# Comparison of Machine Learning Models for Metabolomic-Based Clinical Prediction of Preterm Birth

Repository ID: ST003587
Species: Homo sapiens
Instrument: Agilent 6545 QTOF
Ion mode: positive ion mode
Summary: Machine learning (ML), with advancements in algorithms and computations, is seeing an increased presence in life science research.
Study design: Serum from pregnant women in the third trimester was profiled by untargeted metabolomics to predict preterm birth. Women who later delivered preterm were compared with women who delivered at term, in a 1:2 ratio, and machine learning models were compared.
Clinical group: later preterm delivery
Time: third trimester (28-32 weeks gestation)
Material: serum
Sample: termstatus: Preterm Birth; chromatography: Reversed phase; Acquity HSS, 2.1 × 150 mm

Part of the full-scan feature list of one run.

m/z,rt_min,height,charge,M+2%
176.143,8.25,4.8e2,-,-
155.570,8.26,8.8e2,-,-
199.169,8.26,6.1e2,-,-
309.130,8.26,5.0e2,-,-
343.207,8.26,5.1e2,-,-
404.205,8.27,1.4e3,-,-
387.178,8.27,1.8e3,1,-
425.134,8.27,1.3e3,1,-
316.187,8.27,5.6e2,-,-
432.236,8.27,5.4e2,-,-
84.960,8.28,1.6e3,-,-
189.090,8.28,8.0e2,-,-
564.848,8.28,7.6e2,-,-
291.205,8.29,5.8e2,-,-
343.186,8.29,5.2e2,-,-
207.135,8.29,1.8e3,-,-
564.346,8.29,1.3e3,-,-
359.181,8.29,7.9e2,-,-
396.239,8.29,6.3e2,-,-
204.090,8.29,5.7e2,-,-
323.181,8.29,5.1e2,-,-
191.598,8.30,8.5e2,-,-
341.167,8.30,4.7e2,-,-
335.182,8.31,2.6e3,1,-
285.205,8.31,2.1e3,1,-
303.216,8.31,1.7e3,1,-
542.333,8.31,1.4e3,2,-
347.180,8.31,6.7e2,-,-
171.085,8.31,6.1e2,-,-
520.822,8.33,8.5e2,-,-
374.226,8.33,7.4e2,-,-
341.192,8.33,4.8e2,-,-
105.562,8.33,4.7e2,-,-
379.171,8.33,7.2e2,-,-
126.075,8.33,6.9e2,-,-
418.252,8.33,5.9e2,-,-
280.189,8.33,5.6e2,-,-
520.320,8.34,1.5e3,-,-
681.436,8.34,9.1e2,1,-
393.187,8.35,1.9e3,1,-
498.307,8.35,1.4e3,2,-
220.167,8.35,6.0e2,-,-
637.409,8.35,1.4e3,-,-
142.976,8.35,1.2e3,-,-
313.164,8.35,5.4e2,-,-
254.120,8.38,2.6e3,1,-
476.294,8.38,1.3e3,-,-
255.156,8.38,2.3e3,-,-
311.145,8.38,1.7e3,-,-
453.180,8.38,7.7e2,-,-
316.284,8.38,5.4e2,-,-
263.161,8.39,3.4e3,1,-
386.252,8.39,2.3e3,1,-
279.192,8.39,7.6e2,-,-
407.182,8.39,7.5e2,-,-
452.187,8.39,5.5e2,-,-
759.427,8.39,2.2e3,1,-
333.166,8.39,1.7e3,1,-
476.184,8.39,7.8e2,-,-
470.168,8.39,5.0e2,-,-
593.385,8.40,1.7e3,1,-
224.604,8.40,1.3e3,2,-
341.120,8.40,1.0e3,-,-
454.281,8.40,1.0e3,-,-
476.796,8.40,6.0e2,-,-
450.320,8.40,1.5e3,1,-
251.162,8.40,8.9e2,-,-
472.301,8.41,1.3e3,1,-
414.296,8.41,5.9e2,-,-
463.231,8.42,1.7e3,1,-
294.609,8.42,1.0e3,2,-
93.989,8.42,6.9e2,-,-
315.135,8.42,5.1e2,-,-
269.171,8.42,2.2e3,1,-
307.048,8.42,1.9e3,-,-
324.037,8.42,7.2e2,-,-
114.502,8.42,6.1e2,-,-
549.359,8.43,2.7e3,-,-
467.166,8.43,2.6e3,1,-
242.069,8.43,9.2e2,-,-
172.052,8.43,8.1e2,-,-
137.523,8.43,6.8e2,-,-
181.038,8.43,5.4e2,-,-
121.028,8.43,5.0e2,-,-
267.134,8.43,5.2e2,-,-
275.161,8.44,1.1e3,-,-
275.088,8.44,7.0e2,-,-
209.117,8.45,1.2e3,-,-
379.207,8.45,1.0e3,-,-
174.560,8.45,8.0e2,-,-
550.362,8.45,7.9e2,-,-
251.127,8.45,1.9e3,1,-
313.101,8.45,4.8e2,-,-
432.268,8.46,9.1e2,-,-
506.336,8.46,7.6e2,-,-
349.160,8.46,4.9e2,-,-
313.176,8.47,5.8e2,-,-
301.177,8.47,5.2e2,-,-
505.333,8.48,3.1e3,-,-
439.228,8.48,1.7e3,-,-
281.171,8.49,7.5e2,-,-
272.293,8.50,9.5e2,-,-
462.310,8.50,7.6e2,-,-
319.150,8.52,1.2e3,-,-
277.104,8.52,9.0e2,-,-
659.406,8.52,5.6e2,-,-
195.101,8.52,7.0e2,-,-
410.254,8.52,5.3e2,-,-
295.188,8.52,4.7e2,-,-
81.520,8.53,8.6e2,-,-
153.127,8.53,5.9e2,-,-
237.112,8.53,5.6e2,-,-
193.120,8.53,5.4e2,-,-
171.138,8.53,6.6e2,-,-
209.153,8.54,2.0e3,-,-
213.096,8.54,1.7e3,2,-
231.135,8.54,1.2e3,-,-
233.609,8.54,8.2e2,-,-
483.254,8.54,4.9e2,-,-
425.184,8.54,5.3e2,-,-
335.218,8.54,4.8e2,-,-
253.119,8.54,4.8e2,-,-
331.150,8.55,1.6e3,-,-
306.203,8.55,9.8e2,-,-
332.314,8.55,8.4e2,-,-
284.221,8.55,4.7e2,-,-
121.089,8.55,7.5e2,-,-
637.895,8.55,5.2e2,-,-
330.299,8.56,1.1e3,-,-
615.380,8.56,9.4e2,-,-
303.156,8.56,9.4e2,-,-
445.197,8.56,8.7e2,-,-
305.171,8.56,6.6e2,-,-
331.222,8.56,5.6e2,-,-
269.208,8.56,5.2e2,-,-
305.207,8.57,5.0e2,-,-
615.882,8.58,5.6e2,-,-
263.067,8.58,5.4e2,-,-
186.185,8.59,2.9e3,1,-
415.210,8.59,1.6e3,1,-
432.237,8.60,5.1e2,-,-
453.166,8.60,8.8e2,-,-
207.135,8.61,8.9e2,-,-
593.868,8.61,6.4e2,-,-
460.267,8.61,5.6e2,-,-
321.166,8.61,5.6e2,-,-
308.124,8.62,8.9e2,-,-
491.298,8.62,6.8e2,-,-
195.583,8.63,1.3e3,2,-
571.354,8.63,1.0e3,-,-
379.207,8.63,6.5e2,-,-
355.147,8.63,6.0e2,-,-
286.143,8.63,4.8e2,-,-
277.140,8.64,8.7e2,-,-
265.140,8.64,4.7e2,-,-
252.122,8.65,1.3e3,1,-
348.988,8.65,3.0e3,1,90
332.315,8.65,1.2e3,-,-
447.273,8.65,1.0e3,-,-
272.293,8.65,9.4e2,-,-
329.004,8.65,9.2e2,-,-
98.984,8.65,7.8e2,-,-
313.125,8.65,7.5e2,-,-
571.856,8.65,7.4e2,-,-
119.086,8.65,5.3e2,-,-
251.163,8.66,2.5e3,1,-
317.134,8.66,1.1e3,-,-
327.006,8.66,8.5e2,-,-
135.080,8.66,7.8e2,-,-
261.145,8.66,1.2e3,-,-
523.301,8.66,1.2e3,-,-
417.223,8.66,9.7e2,-,-
352.983,8.66,8.9e2,-,-
325.197,8.66,8.5e2,-,-
165.572,8.66,7.4e2,-,-
289.176,8.67,1.6e3,-,-
373.254,8.67,1.4e3,1,-
239.124,8.68,1.2e3,-,-
212.200,8.68,7.7e2,-,-
425.260,8.68,1.3e3,-,-
407.202,8.69,9.0e2,-,-
339.213,8.69,6.0e2,-,-
345.202,8.70,2.5e3,1,-
258.278,8.70,8.3e2,-,-
241.074,8.70,6.9e2,-,-
447.774,8.70,5.2e2,-,-
271.190,8.70,1.4e3,1,-
469.286,8.70,9.0e2,-,-
184.590,8.71,2.5e3,2,-
316.187,8.71,1.7e3,1,-
164.077,8.71,1.4e3,-,-
373.152,8.71,8.5e2,-,-
334.258,8.71,8.4e2,-,-
327.155,8.71,7.8e2,-,-
390.143,8.71,5.2e2,-,-
185.116,8.71,4.9e2,-,-
200.106,8.71,2.2e3,2,-
257.174,8.71,2.1e3,-,-
341.171,8.71,7.2e2,-,-
549.842,8.71,6.7e2,-,-
